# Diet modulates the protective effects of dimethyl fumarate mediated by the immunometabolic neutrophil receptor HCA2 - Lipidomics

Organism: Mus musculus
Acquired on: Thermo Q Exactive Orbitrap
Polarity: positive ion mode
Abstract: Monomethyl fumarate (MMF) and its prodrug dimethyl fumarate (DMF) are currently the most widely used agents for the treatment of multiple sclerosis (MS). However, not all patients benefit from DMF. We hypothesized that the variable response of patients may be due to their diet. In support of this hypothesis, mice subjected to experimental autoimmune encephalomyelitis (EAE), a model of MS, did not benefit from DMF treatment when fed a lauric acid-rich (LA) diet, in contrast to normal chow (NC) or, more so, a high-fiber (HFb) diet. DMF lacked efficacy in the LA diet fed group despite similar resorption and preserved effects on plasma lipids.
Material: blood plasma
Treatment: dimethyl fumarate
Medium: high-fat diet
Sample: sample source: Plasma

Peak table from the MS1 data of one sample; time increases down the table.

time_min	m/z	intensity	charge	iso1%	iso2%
12.34	625.5199	2.9e6	1	52	14
12.34	958.6905	2.6e6	1	76	-
12.34	792.5891	1.6e6	1	51	-
12.34	589.5559	1.3e6	1	43	-
12.34	1411.1127	8.6e5	1	98	52
12.34	339.2893	8.4e5	-	-	-
12.34	907.5757	5.8e5	1	47	-
12.34	853.6071	5.8e5	1	48	-
12.34	958.5741	5.3e5	1	45	-
12.34	1501.1237	4.7e5	-	-	-
12.34	679.4316	4.5e5	-	-	-
12.34	976.7364	3.6e5	1	78	-
12.34	1475.1071	2.6e5	-	-	-
12.34	741.5444	2.0e5	-	-	-
12.39	770.6064	9.9e6	1	49	-
12.39	890.5864	3.1e6	1	49	-
12.39	1465.1227	2.4e6	1	83	48
12.39	1503.1363	2.1e6	1	115	66
12.39	1461.1267	1.4e6	1	99	-
12.39	886.5907	1.4e6	1	38	-
12.39	890.6619	6.7e5	1	57	-
12.39	696.5571	6.2e5	-	-	-
12.39	728.5604	4.9e5	-	-	-
12.39	1617.2073	4.0e5	1	153	-
12.39	1064.5773	3.6e5	-	-	-
12.39	1427.1041	3.5e5	-	-	-
12.39	954.5786	2.9e5	-	-	-
12.39	867.6592	2.5e5	-	-	-
12.39	759.5305	2.2e5	-	-	-
12.45	774.5419	5.2e6	1	42	15
12.45	984.7059	4.0e6	1	59	17
12.45	611.5403	3.5e6	1	47	14
12.45	1590.1846	2.4e6	1	93	46
12.45	1552.1713	1.7e6	1	102	56
12.45	1634.1421	1.4e6	1	69	-
12.45	876.5873	1.4e6	1	53	-
12.45	1660.2275	1.4e6	1	89	49
12.45	1612.1565	1.4e6	1	92	56
12.45	1464.8955	1.2e6	1	73	49
12.45	1526.8675	1.1e6	1	81	45
